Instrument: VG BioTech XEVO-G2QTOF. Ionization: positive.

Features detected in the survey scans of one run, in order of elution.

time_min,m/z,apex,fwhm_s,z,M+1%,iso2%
3.34,472.251,1.7e2,3,-,-,-
3.34,223.987,1.3e2,6,-,-,-
3.35,194.056,2.4e2,2,-,-,-
3.35,674.147,1.8e2,6,-,-,-
3.35,425.087,1.4e2,3,-,-,-
3.36,469.142,2.5e2,5,-,-,-
3.36,709.206,1.9e2,11,-,-,-
3.36,184.984,1.4e2,4,-,-,-
3.36,156.963,1.4e2,4,-,-,-
3.36,130.010,1.3e2,3,-,-,-
3.37,395.068,2.1e2,6,-,-,-
3.38,470.151,1.8e2,9,-,-,-
3.38,139.991,1.3e2,3,-,-,-
3.38,707.178,3.6e2,6,-,-,-
3.38,209.155,2.1e2,7,-,-,-
3.38,171.101,1.9e2,6,-,-,-
3.38,288.014,1.7e2,5,-,-,-
3.38,517.132,1.5e2,12,-,-,-
3.38,89.505,1.4e2,11,-,-,-
3.40,408.009,3.6e2,3,-,-,-
3.40,400.159,3.5e2,6,-,-,-
3.40,762.123,2.8e2,6,-,-,-
3.40,371.110,2.8e2,7,-,-,-
3.40,452.009,2.8e2,6,-,-,-
3.40,515.114,2.4e2,4,-,-,-
3.40,551.123,1.8e2,5,-,-,-
3.40,195.034,1.4e2,6,-,-,-
3.41,129.053,3.7e2,4,-,-,-
3.41,145.030,2.8e2,3,-,-,-
3.41,111.044,2.7e2,5,-,-,-
3.41,372.130,2.4e2,6,-,-,-
3.41,148.061,2.2e2,6,-,-,-
3.41,377.090,2.1e2,5,-,-,-
3.41,147.065,2.1e2,2,-,-,-
3.41,153.093,1.2e2,12,-,-,-
3.42,195.028,2.0e2,5,-,-,-
3.46,95.086,2.0e2,7,-,-,-
3.46,151.077,1.2e2,5,-,-,-
3.47,123.081,1.5e2,5,-,-,-
3.48,135.117,3.6e2,3,-,-,-
3.48,387.202,3.2e2,3,-,-,-
3.48,163.110,2.8e2,4,-,-,-
3.48,161.133,2.7e2,3,-,-,-
3.48,159.963,1.6e2,20,-,-,-
3.48,113.061,1.6e2,3,-,-,-
3.48,165.129,1.6e2,5,-,-,-
3.48,175.074,1.5e2,6,-,-,-
3.48,165.095,1.2e2,6,-,-,-
3.49,421.150,2.6e2,3,-,-,-
3.49,119.086,2.3e2,2,-,-,-
3.49,113.964,2.0e2,7,-,-,-
3.49,179.142,1.7e2,3,-,-,-
3.49,707.192,1.2e2,8,-,-,-
3.50,400.219,2.7e2,5,-,-,-
3.50,415.252,1.6e2,2,-,-,-
3.50,325.071,1.3e2,4,-,-,-
3.51,127.079,1.5e2,5,-,-,-
3.52,377.060,3.7e2,3,-,-,-
3.53,164.046,2.2e2,5,-,-,-
3.54,202.954,1.8e2,4,-,-,-
3.54,179.032,1.6e2,6,-,-,-
3.54,133.101,1.3e2,6,-,-,-
3.55,125.097,1.4e2,12,-,-,-
3.55,86.097,1.3e2,3,-,-,-
3.55,216.122,2.8e2,5,-,-,-
3.55,112.017,1.3e2,5,-,-,-
3.56,127.075,1.8e2,3,-,-,-
3.59,89.506,2.3e2,5,-,-,-
3.59,147.929,1.2e2,6,-,-,-
3.60,129.022,1.6e2,4,-,-,-
3.60,183.103,2.1e2,11,-,-,-
3.60,401.161,1.8e2,2,-,-,-
3.60,111.984,1.5e2,12,-,-,-
3.60,195.995,1.2e2,10,-,-,-
3.60,103.058,1.2e2,1,-,-,-
3.61,665.244,1.9e2,2,-,-,-
3.61,345.130,1.7e2,2,-,-,-
3.61,156.966,1.6e2,1,-,-,-
3.61,353.087,1.5e2,3,-,-,-
3.62,355.101,2.8e2,4,-,-,-
3.62,130.007,2.0e2,4,-,-,-
3.63,476.304,1.2e2,2,-,-,-
3.63,199.991,2.7e2,4,-,-,-
3.64,195.101,2.8e2,3,-,-,-
3.64,139.987,1.4e2,3,-,-,-
3.64,242.983,1.3e2,2,-,-,-
3.64,95.087,1.2e2,2,-,-,-
3.64,199.987,2.3e2,8,-,-,-
3.65,129.018,2.6e2,1,-,-,-
3.65,443.299,2.2e2,2,-,-,-
3.65,224.163,1.7e2,4,-,-,-
3.65,109.102,1.7e2,1,-,-,-
3.65,188.959,1.6e2,1,-,-,-
3.65,113.960,1.4e2,4,-,-,-
3.65,934.226,1.2e2,2,-,-,-
3.66,155.107,3.2e2,3,-,-,-
3.66,197.115,1.4e2,2,-,-,-
3.66,102.013,1.3e2,2,-,-,-
3.66,141.958,2.7e2,3,-,-,-
3.66,112.019,2.3e2,6,-,-,-
